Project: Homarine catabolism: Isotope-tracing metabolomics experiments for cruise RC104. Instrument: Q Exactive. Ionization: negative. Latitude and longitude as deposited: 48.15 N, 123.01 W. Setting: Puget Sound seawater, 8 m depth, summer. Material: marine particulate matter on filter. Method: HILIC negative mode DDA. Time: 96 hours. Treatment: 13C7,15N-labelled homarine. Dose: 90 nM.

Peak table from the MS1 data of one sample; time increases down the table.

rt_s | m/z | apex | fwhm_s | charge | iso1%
1135 | 227.0573 | 1.4e4 | 16 | - | -
1136 | 151.0614 | 1.8e4 | 60 | - | -
1136 | 191.0931 | 1.5e4 | 31 | - | -
1136 | 264.9427 | 1.5e4 | 18 | - | -
1139 | 232.9237 | 1.4e4 | 38 | - | -
1140 | 270.0654 | 1.5e4 | 82 | - | -
1140 | 134.9846 | 1.5e4 | 40 | - | -
1141 | 141.0002 | 6.4e4 | 7 | - | -
1141 | 211.2784 | 4.5e4 | 13 | - | -
1141 | 183.0667 | 2.2e4 | 21 | - | -
1141 | 295.8870 | 1.5e4 | 10 | - | -
1141 | 136.9782 | 1.4e4 | 21 | - | -
1143 | 61.1149 | 8.8e4 | 7 | - | -
1143 | 149.0539 | 1.5e4 | 34 | - | -
1143 | 117.0445 | 1.5e4 | 7 | - | -
1143 | 94.0397 | 1.3e4 | 22 | - | -
1144 | 98.9545 | 1.1e5 | 5 | - | -
1144 | 152.9164 | 3.8e4 | 10 | - | -
1144 | 256.2359 | 2.6e4 | 15 | - | -
1144 | 100.0026 | 2.5e4 | 33 | - | -
1144 | 176.9316 | 2.2e4 | 8 | - | -
1144 | 284.2673 | 2.1e4 | 10 | - | -
1144 | 235.1209 | 2.0e4 | 16 | - | -
1144 | 61.0048 | 1.5e4 | 21 | - | -
1144 | 154.0863 | 1.5e4 | 22 | - | -
1145 | 61.1151 | 7.1e4 | 7 | - | -
1145 | 121.0282 | 4.1e4 | 19 | - | -
1145 | 208.9491 | 3.3e4 | 49 | - | -
1146 | 98.9655 | 9.8e4 | 116 | - | -
1147 | 61.0167 | 8.0e4 | 14 | - | -
1147 | 92.9742 | 1.7e4 | 37 | - | -
1147 | 162.0775 | 1.4e4 | 37 | - | -
1149 | 188.9535 | 5.5e4 | 338 | - | -
1149 | 131.0351 | 4.9e4 | 6 | - | -
1149 | 194.9392 | 1.6e4 | 32 | - | -
1150 | 220.9158 | 1.6e4 | 18 | - | -
1150 | 165.0183 | 1.4e4 | 24 | - | -
1151 | 103.9975 | 1.4e4 | 29 | - | -
1153 | 253.9021 | 2.3e4 | 64 | - | -
1154 | 274.9088 | 1.8e4 | 5 | - | -
1156 | 241.9226 | 2.1e4 | 8 | - | -
1156 | 316.9010 | 1.7e4 | 22 | - | -
1157 | 97.0030 | 1.6e4 | 14 | - | -
1158 | 262.9012 | 2.2e4 | 14 | - | -
1158 | 156.9384 | 1.9e4 | 37 | - | -
1159 | 210.0589 | 4.8e4 | 203 | - | -
1159 | 157.0107 | 2.0e4 | 31 | - | -
1159 | 117.0908 | 1.4e4 | 21 | - | -
1161 | 61.1149 | 7.9e4 | 11 | - | -
1161 | 131.0351 | 7.3e4 | 9 | - | -
1161 | 211.2784 | 4.0e4 | 7 | - | -
1161 | 235.1208 | 1.5e4 | 18 | - | -
1161 | 126.0296 | 1.4e4 | 9 | - | -
1163 | 141.0002 | 7.5e4 | 148 | - | -
1163 | 150.9583 | 4.7e4 | 51 | - | -
1163 | 120.9710 | 3.2e4 | 40 | - | -
1163 | 121.0282 | 2.9e4 | 13 | - | -
1163 | 314.8808 | 2.0e4 | 61 | - | -
1163 | 212.8762 | 2.0e4 | 21 | - | -
1163 | 115.0136 | 1.6e4 | 17 | - | -
1164 | 212.0175 | 3.7e4 | 24 | - | -
1164 | 76.0026 | 2.2e4 | 73 | - | -
1164 | 203.9282 | 1.7e4 | 19 | - | -
1164 | 230.1041 | 1.6e4 | 13 | - | -
1164 | 248.9728 | 1.3e4 | 10 | - | -
1166 | 205.0726 | 1.8e4 | 13 | - | -
1166 | 295.8871 | 1.4e4 | 33 | - | -
1167 | 131.0351 | 1.1e5 | 8 | - | -
1167 | 133.0508 | 9.8e4 | 45 | - | -
1167 | 118.0398 | 9.4e4 | 25 | - | -
1167 | 135.0552 | 4.2e4 | 9 | - | -
1167 | 135.0300 | 3.4e4 | 7 | - | -
1167 | 241.9228 | 2.6e4 | 8 | - | -
1167 | 61.0364 | 2.3e4 | 11 | - | -
1167 | 204.0882 | 2.0e4 | 18 | - | -
1167 | 117.0445 | 2.0e4 | 15 | - | -
1167 | 142.0399 | 1.8e4 | 29 | - | -
1167 | 188.0569 | 1.8e4 | 35 | - | -
1167 | 212.0258 | 1.8e4 | 59 | - | -
1167 | 85.0394 | 1.8e4 | 42 | - | -
1167 | 61.0035 | 1.8e4 | 8 | - | -
1167 | 200.0569 | 1.7e4 | 13 | - | -
1167 | 149.0539 | 1.7e4 | 25 | - | -
1167 | 71.0125 | 1.5e4 | 18 | - | -
1167 | 151.0614 | 1.5e4 | 20 | - | -
1167 | 210.0777 | 1.4e4 | 19 | - | -
1167 | 134.0460 | 1.3e4 | 27 | - | -
1168 | 61.0167 | 1.0e5 | 13 | - | -
1168 | 132.8666 | 1.4e4 | 23 | - | -
1170 | 212.8740 | 5.6e4 | 61 | - | -
1170 | 164.0818 | 2.0e4 | 33 | - | -
1170 | 109.0757 | 1.8e4 | 25 | - | -
1170 | 61.0258 | 1.7e4 | 7 | - | -
1171 | 210.0589 | 5.1e4 | 27 | - | -
1171 | 133.0314 | 2.7e4 | 105 | - | -
1171 | 157.0105 | 1.4e4 | 14 | - | -
1172 | 270.0654 | 1.5e4 | 30 | - | -
1173 | 174.1068 | 1.9e4 | 31 | - | -
1173 | 160.9482 | 1.5e4 | 7 | - | -
1173 | 165.0182 | 1.5e4 | 5 | - | -
1176 | 211.9117 | 5.6e4 | 9 | - | -
1176 | 211.2789 | 4.4e4 | 24 | - | -
1176 | 122.9663 | 2.0e4 | 16 | - | -
1176 | 84.0270 | 1.8e4 | 35 | - | -
1176 | 263.9114 | 1.5e4 | 21 | - | -
1177 | 121.0282 | 3.4e4 | 18 | - | -
1177 | 222.9142 | 2.1e4 | 142 | - | -
1178 | 131.0814 | 4.4e4 | 45 | - | -
1178 | 261.9127 | 1.5e4 | 12 | - | -
1178 | 293.1756 | 1.3e4 | 17 | - | -
1181 | 61.0162 | 9.0e4 | 6 | - | -
1181 | 193.9722 | 1.5e4 | 127 | - | -
1182 | 241.9227 | 2.0e4 | 13 | - | -
1182 | 199.1695 | 1.6e4 | 37 | - | -
1182 | 168.9601 | 1.3e4 | 45 | - | -
1184 | 235.1209 | 1.9e4 | 11 | - | -
1184 | 274.9089 | 1.9e4 | 20 | - | -
1184 | 157.0106 | 1.7e4 | 9 | - | -
1184 | 182.0562 | 1.4e4 | 13 | - | -
1184 | 273.9248 | 1.4e4 | 75 | - | -
1185 | 61.0360 | 3.2e4 | 67 | - | -
1186 | 61.1150 | 8.2e4 | 28 | - | -
1187 | 212.0182 | 3.3e4 | 20 | - | -
1187 | 254.9126 | 2.0e4 | 18 | - | -
1187 | 224.9346 | 1.5e4 | 12 | - | -
1187 | 162.0774 | 1.4e4 | 15 | - | -
1187 | 168.0769 | 1.3e4 | 12 | - | -
1189 | 66.0084 | 5.6e4 | 11 | - | -
1189 | 90.0084 | 4.6e4 | 19 | - | -
1189 | 177.0408 | 1.8e4 | 21 | - | -
1190 | 212.0252 | 1.7e4 | 37 | - | -
1191 | 146.0712 | 5.6e4 | 8 | - | -
1191 | 187.0617 | 5.2e4 | 8 | - | -
1191 | 96.0554 | 5.2e4 | 31 | - | -
1191 | 144.0555 | 4.8e4 | 13 | - | -
1191 | 172.0619 | 4.1e4 | 41 | - | -
1191 | 119.0602 | 2.7e4 | 10 | - | -
1191 | 117.0194 | 2.4e4 | 17 | - | -
1191 | 135.0300 | 2.4e4 | 14 | - | -
1191 | 203.0930 | 1.7e4 | 14 | - | -
1191 | 158.0350 | 1.5e4 | 15 | - | -
1193 | 61.0169 | 9.5e4 | 25 | - | -
1193 | 275.4091 | 1.7e4 | 13 | - | -
1193 | 157.0104 | 1.6e4 | 12 | - | -
1195 | 212.1327 | 2.3e4 | 8 | - | -
1195 | 98.9546 | 1.6e4 | 10 | - | -
1195 | 157.0104 | 1.6e4 | 10 | - | -
1196 | 159.0302 | 1.9e4 | 42 | - | -
1196 | 200.0933 | 1.8e4 | 41 | - | -
1196 | 174.0775 | 1.7e4 | 35 | - | -
1196 | 158.0713 | 1.5e4 | 15 | - | -
1196 | 61.0019 | 1.3e4 | 69 | - | -
1196 | 112.9979 | 1.3e4 | 16 | - | -
1197 | 150.9583 | 5.1e4 | 29 | - | -
1197 | 61.0255 | 2.1e4 | 93 | - | -
1199 | 141.9652 | 2.1e4 | 99 | - | -
1200 | 212.1240 | 1.6e4 | 18 | - | -
1200 | 237.1237 | 1.4e4 | 9 | - | -
1203 | 142.0399 | 2.1e4 | 23 | - | -
1203 | 232.9236 | 2.1e4 | 14 | - | -
1203 | 117.0445 | 2.0e4 | 24 | - | -
1203 | 108.0441 | 1.8e4 | 86 | - | -
1203 | 183.0667 | 1.8e4 | 42 | - | -
1203 | 275.9074 | 1.5e4 | 12 | - | -
1203 | 106.0472 | 1.5e4 | 31 | - | -
1203 | 243.0995 | 1.5e4 | 20 | - | -
1204 | 121.0282 | 3.7e4 | 19 | - | -
1204 | 265.9097 | 1.9e4 | 18 | - | -
1206 | 298.9031 | 1.3e4 | 15 | - | -
1207 | 288.9575 | 1.9e4 | 6 | - | -
1207 | 203.0929 | 1.7e4 | 20 | - | -
1207 | 98.9477 | 1.5e4 | 42 | - | -
1208 | 76.9867 | 4.4e4 | 9 | - | -
1208 | 120.0190 | 4.0e4 | 6 | - | -
1208 | 117.0193 | 3.1e4 | 5 | - | -
1208 | 94.0397 | 1.8e4 | 59 | - | -
1208 | 127.0136 | 1.5e4 | 11 | - | -
1208 | 96.0189 | 1.4e4 | 10 | - | -
1208 | 199.0619 | 1.4e4 | 14 | - | -
1208 | 118.0034 | 1.3e4 | 14 | - | -
1209 | 61.0361 | 3.2e4 | 37 | - | -
1211 | 212.0940 | 1.0e5 | 35 | - | -
1211 | 211.2791 | 5.4e4 | 18 | - | -
1211 | 211.9113 | 5.0e4 | 7 | - | -
1211 | 254.9124 | 2.6e4 | 10 | - | -
1211 | 241.9228 | 2.6e4 | 16 | - | -
1211 | 71.0125 | 1.7e4 | 63 | - | -
1211 | 157.0107 | 1.6e4 | 11 | - | -
1213 | 250.9218 | 1.9e4 | 8 | - | -
1213 | 200.0568 | 1.9e4 | 24 | - | -
1213 | 93.0444 | 1.5e4 | 35 | - | -
1213 | 176.0819 | 1.4e4 | 13 | - | -
1213 | 158.0156 | 1.4e4 | 20 | - | -
1215 | 69.0081 | 3.2e4 | 24 | - | -
1215 | 203.9282 | 1.7e4 | 36 | - | -
1215 | 157.0105 | 1.4e4 | 5 | - | -
1215 | 248.9649 | 1.3e4 | 17 | - | -
1217 | 94.0033 | 3.5e4 | 34 | - | -
1217 | 100.0026 | 3.0e4 | 56 | - | -
1217 | 204.0882 | 1.8e4 | 37 | - | -
